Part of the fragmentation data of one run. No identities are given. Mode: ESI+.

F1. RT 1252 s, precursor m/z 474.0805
# m/z	I
472.353	77
472.143	29
471.354	100
456.308	30
426.303	29
410.187	37
410.082	44
380.038	31
378.073	46
362.189	52
337.042	30
281.222	27
268.168	27
105.065	43

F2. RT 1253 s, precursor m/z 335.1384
# m/z	I
335.140	96
333.335	100
332.329	6
320.116	18
308.143	4
307.143	7
121.066	4
118.064	31
105.057	5
103.055	5
92.052	6
91.050	22

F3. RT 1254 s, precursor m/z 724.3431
# m/z	I
722.388	15
479.241	11
461.334	8
404.158	11
373.184	9
346.168	35
345.150	100
327.151	8
300.145	9
284.335	11
270.023	20
169.037	8
158.048	8
109.030	22

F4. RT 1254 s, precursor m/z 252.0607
# m/z	I
252.058	100
250.065	4
194.059	3
167.061	5
121.946	2
115.955	4
115.057	29
113.036	4
107.073	3
99.040	3

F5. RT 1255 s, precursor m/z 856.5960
# m/z	I
732.921	53
655.330	54
611.089	57
484.120	51
413.274	61
412.279	70
405.118	51
393.150	48
359.183	54
355.237	56
338.250	65
337.260	100
321.241	48
133.105	64

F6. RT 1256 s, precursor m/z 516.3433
# m/z	I
516.336	100
513.316	5
483.286	7
472.147	6
444.245	5
410.244	7
373.172	6
359.153	21
357.222	8
356.217	7
324.161	7
316.109	6
147.091	5
130.044	5

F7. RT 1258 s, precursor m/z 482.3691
# m/z	I
466.340	24
465.341	100
451.101	8
332.263	6
323.176	6
309.232	14
175.134	7
158.121	7
157.124	45
117.093	36
116.080	9
115.075	56
101.094	11
99.080	24

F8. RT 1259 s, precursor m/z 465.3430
# m/z	I
465.342	28
463.297	100
449.283	37
367.198	13
325.204	33
324.221	43
321.127	13
290.114	12
282.163	14
260.126	13
193.184	12
117.109	12
105.069	19
96.041	14

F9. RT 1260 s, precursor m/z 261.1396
# m/z	I
261.140	100
183.095	5
156.077	5
155.067	10
154.067	7
130.066	12
129.067	29
128.060	54
117.056	16
116.054	5
115.055	11
104.051	2
103.051	6
91.051	4

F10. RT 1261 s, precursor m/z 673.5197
# m/z	I
673.515	100
671.481	8
658.456	7
657.486	12
631.174	11
542.329	8
335.151	9
316.123	13
283.137	12
273.153	7
267.089	8
263.118	9
261.145	25
176.036	7

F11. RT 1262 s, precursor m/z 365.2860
# m/z	I
363.164	69
348.238	57
347.200	100
345.213	62
323.177	74
302.186	66
274.919	55
269.196	60
265.182	52
263.075	55
130.062	67
120.079	79
114.036	64
110.106	69

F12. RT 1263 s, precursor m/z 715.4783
# m/z	I
715.468	100
700.477	10
688.475	10
687.581	11
602.388	22
557.369	12
489.307	11
436.104	25
372.269	10
355.678	10
277.155	12
261.139	30
136.068	12
101.059	10

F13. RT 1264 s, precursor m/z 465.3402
# m/z	I
463.279	85
447.272	70
404.265	100
371.262	68
369.239	67
366.229	88
349.053	67
334.247	70
309.357	73
307.226	74
262.129	73
123.110	65
120.044	80
91.058	71

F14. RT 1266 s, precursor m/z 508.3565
# m/z	I
506.327	51
506.110	54
505.294	79
490.351	56
350.112	61
333.119	57
331.117	53
327.237	48
323.255	50
265.153	48
261.145	100
246.088	52
133.090	73
130.051	49

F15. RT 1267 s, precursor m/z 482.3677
# m/z	I
482.373	27
466.342	8
465.338	100
453.263	5
425.107	12
309.231	13
291.208	8
261.142	11
157.122	31
132.037	5
117.090	44
115.077	38
99.076	27
97.061	17

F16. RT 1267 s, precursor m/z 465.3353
# m/z	I
463.331	86
463.162	92
449.299	79
448.251	70
422.101	74
402.168	70
319.274	63
300.134	74
133.083	59
131.079	63
130.057	80
115.086	74
105.066	100
99.073	61

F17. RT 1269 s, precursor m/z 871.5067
# m/z	I
837.487	74
819.553	56
753.472	53
626.422	64
533.345	66
506.145	66
442.206	51
385.327	100
384.334	66
365.312	92
271.208	52
263.075	52
255.114	51
99.053	55

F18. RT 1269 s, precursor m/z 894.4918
# m/z	I
845.576	100
750.409	81
632.284	62
581.262	68
570.242	53
524.257	66
511.308	64
487.196	64
444.157	83
419.149	72
366.162	72
341.174	79
331.948	79
297.253	79

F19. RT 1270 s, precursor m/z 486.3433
# m/z	I
471.320	100
469.269	56
457.288	57
427.976	58
418.277	84
353.158	53
315.003	58
314.190	54
277.004	62
137.101	53
132.050	77
119.081	59
109.112	53
107.079	55

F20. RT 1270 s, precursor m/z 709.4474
# m/z	I
707.451	40
706.462	47
693.252	41
674.359	51
517.049	39
384.318	49
383.329	80
373.166	81
365.313	100
332.199	39
321.153	50
320.247	36
316.121	42
285.138	50

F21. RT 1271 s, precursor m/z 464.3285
# m/z	I
415.235	89
411.316	72
409.275	72
402.252	67
399.209	71
389.231	78
369.297	72
366.295	70
341.365	70
309.175	100
305.114	62
265.156	62
122.102	74
109.048	99

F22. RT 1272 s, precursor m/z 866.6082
# m/z	I
851.559	58
850.599	100
575.301	59
552.504	51
552.273	54
527.409	55
489.362	50
455.147	53
434.257	51
388.124	51
376.220	62
303.106	55
288.204	53
95.085	59

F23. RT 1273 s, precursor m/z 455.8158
# m/z	I
454.286	100
454.110	71
440.308	69
439.315	66
437.389	64
365.326	75
330.096	60
326.069	59
313.309	61
301.152	61
158.088	65
145.060	58
115.036	69
107.078	58

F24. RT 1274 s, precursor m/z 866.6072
# m/z	I
851.567	80
817.287	82
711.513	86
544.109	82
457.218	75
456.235	75
447.209	84
443.239	88
439.248	100
375.317	73
352.104	82
316.120	94
315.234	78
289.113	71

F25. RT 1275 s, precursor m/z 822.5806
# m/z	I
807.538	43
806.526	100
759.260	37
756.795	37
505.284	44
403.073	35
397.251	37
369.264	39
367.186	33
359.199	35
317.154	38
305.103	41
209.134	39
130.042	42

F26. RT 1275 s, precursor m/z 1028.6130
# m/z	I
1028.604	100
873.242	7
649.362	8
573.419	7
572.290	8
546.308	7
525.882	7
523.669	9
380.248	7
338.096	7
310.063	7
307.152	7
275.175	7
270.036	7

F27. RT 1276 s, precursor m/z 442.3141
# m/z	I
440.264	100
440.128	58
427.297	51
411.093	77
395.267	59
386.168	54
373.318	56
347.302	97
338.165	48
325.096	50
316.146	66
287.189	50
130.160	46
119.092	47

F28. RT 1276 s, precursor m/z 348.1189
# m/z	I
317.105	22
316.097	100
289.107	4
288.105	24
287.165	3
275.100	6

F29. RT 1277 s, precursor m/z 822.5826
# m/z	I
822.585	100
806.551	26
766.366	10
761.339	10
754.206	11
678.327	11
502.319	13
441.266	13
434.155	11
375.062	10
353.210	18
133.090	24
127.066	10
91.049	10

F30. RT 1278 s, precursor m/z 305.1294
# m/z	I
305.128	100
291.109	16
287.202	14
277.138	14
276.114	12
130.062	12
129.031	11
118.057	31
117.060	48
113.052	10
107.098	10
97.094	11
92.054	13
91.052	19

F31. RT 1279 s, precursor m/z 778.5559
# m/z	I
778.549	100
762.520	23
761.526	19
739.324	3
726.312	4
635.391	4
604.334	3
529.320	3
463.391	4
435.335	4
425.262	3
391.365	3
339.267	3
133.065	4

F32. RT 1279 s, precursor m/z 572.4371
# m/z	I
570.254	59
559.264	72
555.388	56
554.426	98
553.435	100
491.224	36
457.329	54
436.031	45
367.296	39
357.312	38
334.211	49
291.169	39
127.074	41
115.113	49

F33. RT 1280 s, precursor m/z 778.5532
# m/z	I
778.548	100
762.519	18
761.511	22
751.189	4
545.359	4
532.255	8
441.263	4
431.225	4
390.119	4
373.093	4
311.148	4
131.074	4
103.072	4
89.053	4

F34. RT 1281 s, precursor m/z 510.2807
# m/z	I
508.305	11
494.391	5
493.301	6
492.276	9
490.081	6
456.291	5
337.200	6
337.029	5
313.253	6
313.169	5
312.265	14
311.258	100
123.094	5
102.052	70

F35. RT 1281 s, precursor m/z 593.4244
# m/z	I
593.422	100
591.366	6
590.336	3
547.105	3
516.059	2
503.281	2
427.182	4
399.185	3
382.197	2
358.228	3
347.209	3
331.230	3
285.136	2
253.078	2

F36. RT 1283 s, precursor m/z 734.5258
# m/z	I
734.522	100
732.536	15
719.482	3
718.493	6
717.491	27
715.520	4
591.266	3
467.317	3
424.215	3
399.150	3
353.326	3
353.212	3
309.199	4
307.248	3

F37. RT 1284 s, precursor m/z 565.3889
# m/z	I
563.362	100
546.377	38
531.323	35
511.152	40
502.248	88
439.075	37
305.126	40
302.011	34
288.991	33
284.004	37
157.123	44
130.041	62
101.061	47
91.045	34

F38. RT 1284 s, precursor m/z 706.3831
# m/z	I
706.393	100
704.417	21
703.482	24
551.493	14
509.752	14
393.328	16
378.109	14
360.113	30
317.162	18
316.165	89
301.158	17
298.169	25
280.142	48
130.059	17

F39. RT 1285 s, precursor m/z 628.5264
# m/z	I
628.525	100
626.394	24
612.193	11
592.401	21
584.212	12
552.350	10
388.179	11
335.098	11
316.118	20
307.256	13
293.210	10
281.095	12
270.027	11
118.086	13

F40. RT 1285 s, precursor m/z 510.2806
# m/z	I
508.276	14
478.294	15
446.333	15
376.169	13
359.703	16
340.166	15
338.265	21
323.202	28
312.166	17
311.250	95
297.108	19
149.141	14
147.095	31
102.052	100

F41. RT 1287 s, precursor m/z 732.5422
# m/z	I
732.543	100
730.435	5
717.503	17
716.488	10
715.522	21
547.305	6
523.394	6
487.322	7
390.059	5
355.213	5
349.257	10
327.198	7
291.233	9
130.046	5

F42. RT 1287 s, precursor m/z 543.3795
# m/z	I
541.297	52
508.346	25
505.352	26
503.273	26
476.309	24
461.234	24
426.098	29
361.188	26
297.078	32
294.973	32
292.060	100
133.091	35
129.035	30
102.065	24

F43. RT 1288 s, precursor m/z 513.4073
# m/z	I
513.402	100
511.287	13
479.242	7
463.250	5
428.255	5
387.196	5
381.302	5
341.299	7
337.033	7
292.034	4
285.140	6
147.108	5
114.093	6
102.053	6

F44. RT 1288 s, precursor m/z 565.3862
# m/z	I
563.399	100
559.351	37
549.304	54
544.307	37
459.283	41
441.288	37
432.381	38
362.170	41
344.094	39
330.146	41
305.171	39
268.123	38
136.099	42
133.111	41

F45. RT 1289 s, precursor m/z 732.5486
# m/z	I
732.543	100
730.540	6
717.515	5
715.518	24
677.398	4
465.332	5
407.288	13
355.220	5
341.691	5
307.256	5
292.214	6
291.209	12
117.089	4
115.072	5

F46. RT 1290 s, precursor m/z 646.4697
# m/z	I
646.468	100
644.302	14
630.445	57
629.444	98
626.425	20
500.270	15
484.354	14
424.211	16
348.998	12
316.103	14
299.145	12
283.197	12
270.032	14
133.081	19

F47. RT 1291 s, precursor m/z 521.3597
# m/z	I
519.308	15
503.312	16
404.122	19
386.131	13
344.090	8
330.144	16
300.089	20
289.092	11
288.082	100
271.084	8
270.071	58
133.084	8
119.062	10
117.080	8

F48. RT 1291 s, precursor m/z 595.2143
# m/z	I
593.371	11
592.382	4
401.327	4
383.346	4
337.137	5
336.136	23
335.137	100
307.138	4
261.084	17
142.072	3
130.035	4
109.093	6
99.052	3
91.052	4

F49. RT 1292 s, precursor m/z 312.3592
# m/z	I
312.360	100
310.340	6
310.214	4
297.104	3
296.158	3
295.205	3
294.165	2
167.056	2
123.039	3
120.046	3
118.057	2
112.062	2
105.074	2
99.053	3

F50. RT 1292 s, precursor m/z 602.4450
# m/z	I
602.450	95
600.396	20
586.586	14
586.422	35
585.408	100
515.171	12
476.284	15
422.245	16
347.290	20
319.131	13
293.072	11
270.030	29
267.069	18
138.116	12

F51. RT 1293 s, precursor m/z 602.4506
# m/z	I
587.452	17
586.374	13
585.417	100
467.309	11
460.258	10
459.283	13
373.257	12
358.119	10
358.047	12
338.166	15
336.991	10
308.728	13
295.216	10
101.059	13

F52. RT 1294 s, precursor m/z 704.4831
# m/z	I
704.475	100
702.287	6
687.478	12
668.334	6
641.431	9
426.307	5
387.241	6
379.202	5
373.084	6
316.177	6
300.718	5
270.025	8
130.044	5
103.032	10

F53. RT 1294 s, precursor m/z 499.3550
# m/z	I
497.309	47
482.368	52
459.293	51
357.285	75
356.272	87
327.198	34
290.161	36
274.161	41
273.156	51
272.163	51
133.070	37
130.038	100
115.072	33
100.071	31

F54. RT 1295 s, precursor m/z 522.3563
# m/z	I
520.335	9
520.181	47
507.318	8
503.289	10
437.327	5
404.136	18
344.095	17
330.138	12
311.267	22
294.153	7
289.085	11
288.081	100
270.071	60
116.066	32

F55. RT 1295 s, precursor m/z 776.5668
# m/z	I
776.559	100
759.992	18
759.535	32
759.317	19
529.401	16
529.263	25
466.231	22
399.947	22
397.784	16
316.115	31
308.264	33
307.267	79
283.173	29
105.084	16

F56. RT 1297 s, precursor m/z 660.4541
# m/z	I
660.452	100
658.452	7
643.423	25
541.398	4
459.273	4
453.309	4
435.211	5
406.269	3
367.195	5
339.181	5
121.081	4
110.054	4
105.077	4
103.035	33

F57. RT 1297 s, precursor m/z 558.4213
# m/z	I
558.427	87
556.445	21
556.269	28
543.382	20
541.401	100
512.316	17
506.178	18
422.332	17
421.335	44
415.249	29
414.362	22
371.237	22
327.191	25
106.071	16

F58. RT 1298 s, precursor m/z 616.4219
# m/z	I
616.427	100
614.529	7
613.510	7
600.404	17
599.399	36
473.269	9
429.214	10
371.218	6
367.180	13
323.189	6
309.150	6
147.120	7
104.039	6
103.036	27

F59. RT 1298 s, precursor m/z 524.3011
# m/z	I
522.351	100
521.350	10
507.305	11
506.301	9
503.305	16
429.259	9
312.259	11
311.260	72
309.172	9
270.075	9
133.088	8
119.077	8
116.069	86
103.055	9

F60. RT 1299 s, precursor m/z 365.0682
# m/z	I
365.069	100
352.042	10
351.050	9
350.045	55
349.030	4
333.041	6
322.054	5
294.057	5
293.049	8
287.081	14
267.049	4
266.061	6
265.054	19
259.082	5

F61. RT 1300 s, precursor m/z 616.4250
# m/z	I
616.425	100
613.511	16
600.410	9
599.388	39
473.259	8
389.042	8
368.077	8
367.180	15
367.064	19
353.100	7
352.042	6
323.180	10
309.142	6
103.037	34

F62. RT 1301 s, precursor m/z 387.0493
# m/z	I
387.052	100
385.329	5
385.187	4
374.010	7
373.042	4
372.027	20
371.175	3
369.196	5
357.129	4
351.236	3
342.260	3
298.173	3
297.286	3
104.055	3

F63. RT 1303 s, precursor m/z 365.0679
# m/z	I
365.070	100
352.043	11
351.045	9
350.045	46
349.033	5
333.041	6
322.047	5
321.042	4
294.052	7
293.050	6
287.085	9
267.048	5
265.054	17
259.087	4

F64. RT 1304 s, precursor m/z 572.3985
# m/z	I
572.396	100
556.392	15
555.384	72
509.399	11
453.330	10
430.232	12
429.221	40
383.219	11
380.284	10
333.133	13
323.172	32
297.151	18
117.089	12
103.039	70

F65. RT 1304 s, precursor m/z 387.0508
# m/z	I
387.048	100
385.344	5
385.256	6
373.038	8
372.027	21
350.228	3
341.210	3
325.314	4
316.983	3
306.239	3
121.096	3
111.039	3
105.067	4
103.049	3

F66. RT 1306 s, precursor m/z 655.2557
# m/z	I
655.253	100
389.041	5
387.056	19
336.156	5
335.141	61
322.129	19
321.123	71
320.116	27
309.165	5
307.131	6
306.112	9
293.115	6
118.060	16
107.101	8

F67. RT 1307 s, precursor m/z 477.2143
# m/z	I
477.215	100
437.117	9
434.151	3
433.149	5
421.156	10
420.150	3
419.133	2
407.135	3
406.141	7
405.132	11
393.139	5
375.154	3
360.137	2
342.111	3

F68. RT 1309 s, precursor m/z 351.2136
# m/z	I
351.210	84
333.251	13
317.208	12
311.199	11
310.197	33
309.205	100
292.181	19
287.081	11
279.156	16
172.121	15
133.098	13
121.026	14
107.085	13
93.067	11

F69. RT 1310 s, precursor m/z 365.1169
# m/z	I
352.038	25
351.045	23
350.042	100
333.043	12
321.040	18
294.051	21
293.041	19
287.078	25
275.067	47
266.057	21
265.050	30
258.060	9
257.057	10
105.031	22

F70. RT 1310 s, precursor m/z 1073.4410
# m/z	I
1073.439	100
969.408	7
815.336	9
712.286	12
711.293	26
664.226	8
625.252	23
590.402	7
454.186	15
449.853	7
440.102	7
299.108	8
281.107	13
101.057	7

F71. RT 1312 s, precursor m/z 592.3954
# m/z	I
592.395	100
590.389	4
574.278	4
530.327	4
527.336	3
423.322	3
412.273	3
337.953	3
335.142	3
321.095	4
308.212	5
257.727	4
130.059	3
95.082	6

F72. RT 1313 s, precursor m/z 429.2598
# m/z	I
412.300	53
411.323	44
393.292	61
387.054	100
369.239	37
359.136	40
351.180	48
342.120	53
337.164	48
310.100	36
149.058	37
148.071	43
143.082	44
130.045	38

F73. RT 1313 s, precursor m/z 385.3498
# m/z	I
368.350	5
358.897	4
325.328	19
325.095	3
324.324	100
314.160	4
297.293	4
267.146	4
231.960	3
147.085	3
132.066	4
123.115	4
105.071	3
93.070	3

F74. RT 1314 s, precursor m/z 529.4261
# m/z	I
527.404	34
512.315	31
511.366	36
484.382	48
483.392	34
473.431	28
440.228	31
381.262	32
379.048	27
356.314	100
349.255	27
304.192	32
292.079	34
147.094	44

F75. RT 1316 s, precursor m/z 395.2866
# m/z	I
393.184	52
379.286	88
359.913	41
336.253	39
336.072	41
283.196	40
276.108	41
275.117	57
147.071	63
123.075	38
119.093	43
109.133	42
108.080	39
98.092	100

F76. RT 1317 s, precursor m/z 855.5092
# m/z	I
675.632	43
544.152	44
508.259	40
456.284	45
447.248	50
435.111	41
383.329	77
312.121	38
294.251	44
293.132	100
274.216	38
273.088	41
262.067	49
246.115	41

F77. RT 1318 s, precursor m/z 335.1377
# m/z	I
335.139	100
321.120	15
320.121	38
317.207	9
316.189	22
307.141	13
293.222	9
290.211	8
277.111	8
133.050	8
121.067	12
119.064	10
118.063	55
81.055	8

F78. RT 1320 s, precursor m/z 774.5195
# m/z	I
774.530	100
739.414	17
704.339	16
660.252	16
645.443	16
461.181	18
429.345	16
393.116	17
360.040	16
344.254	16
315.185	16
287.250	16
286.261	15
259.088	16

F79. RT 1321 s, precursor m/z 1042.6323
# m/z	I
1042.631	100
1037.386	2
819.142	1
781.207	1
616.345	1
594.365	2
561.505	1
544.255	1
529.343	1
495.291	1
483.326	1
284.158	2
230.016	2
134.095	1

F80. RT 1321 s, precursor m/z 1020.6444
# m/z	I
1020.644	92
1014.258	13
1004.640	27
1003.635	91
1002.640	100
592.361	16
558.353	13
517.318	14
516.320	25
479.278	32
445.295	26
374.239	23
332.188	24
298.210	31

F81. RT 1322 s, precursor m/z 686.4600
# m/z	I
684.523	87
504.552	79
431.202	57
381.891	52
360.142	57
355.316	80
338.094	57
336.134	73
331.243	52
286.101	52
147.091	55
131.120	55
119.080	100
103.029	69

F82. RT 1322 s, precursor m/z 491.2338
# m/z	I
491.233	100
489.332	22
474.352	12
443.191	11
346.183	17
287.087	13
284.225	11
135.034	11
133.098	12
130.057	11
128.943	11
127.016	11
123.004	11
103.060	19

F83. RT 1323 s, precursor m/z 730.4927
# m/z	I
730.486	72
728.620	9
728.429	10
716.516	27
715.525	100
466.322	10
465.343	19
407.307	31
350.258	23
349.260	37
307.258	11
291.214	37
117.089	21
115.072	19

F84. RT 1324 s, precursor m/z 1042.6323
# m/z	I
1042.631	100
1039.276	1
1038.496	1
1037.255	1
1036.867	1
1015.670	1
1014.636	1
542.155	1

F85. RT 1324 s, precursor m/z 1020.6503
# m/z	I
1020.659	37
1004.637	20
1003.636	100
1002.633	77
592.343	16
516.322	27
480.258	15
479.264	28
446.277	11
445.280	25
374.248	11
332.193	28
304.196	11
298.213	13

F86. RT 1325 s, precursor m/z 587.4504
# m/z	I
587.455	100
585.461	6
546.135	5
545.120	7
427.265	6
404.164	5
371.220	4
320.219	5
289.034	4
258.135	4
112.083	4
109.101	7
105.072	5
95.078	4

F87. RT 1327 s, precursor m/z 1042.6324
# m/z	I
1042.630	100
1037.010	1
1014.621	2
776.505	1
769.044	1
611.322	1
577.330	1
499.210	1
498.301	1
483.291	1
467.127	1
410.187	1
404.286	1
385.026	1

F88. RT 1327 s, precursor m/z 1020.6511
# m/z	I
1020.655	49
1004.634	30
1003.639	72
1002.639	100
592.336	21
516.314	34
488.316	17
479.262	42
445.287	21
411.304	15
332.200	31
316.125	15
304.207	17
298.206	17

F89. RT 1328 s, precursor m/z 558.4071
# m/z	I
558.408	100
556.361	92
555.363	55
542.348	7
541.374	8
540.347	8
513.347	6
442.341	7
426.345	5
424.269	8
423.270	13
313.242	6
154.082	7
110.054	7

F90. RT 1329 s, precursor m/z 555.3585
# m/z	I
555.356	100
553.315	2
541.343	4
540.332	12
513.338	2
498.326	2
439.308	2
438.301	5
423.278	4
392.300	3
379.283	2
378.276	7
377.261	2
98.094	4

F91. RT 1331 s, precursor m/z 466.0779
# m/z	I
447.322	36
438.071	40
434.063	34
408.048	38
407.062	71
406.051	77
349.042	100
328.223	30
322.037	33
318.130	44
314.073	32
297.251	38
271.102	48
95.088	32

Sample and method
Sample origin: Bacteria (unidentified marine isolate)
Instrument: micrOTOF-Q II
Material: bacterial culture extract
Insecticidal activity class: C
Method: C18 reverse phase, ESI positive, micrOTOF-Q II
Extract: ethyl acetate
Medium: A1 liquid medium
Data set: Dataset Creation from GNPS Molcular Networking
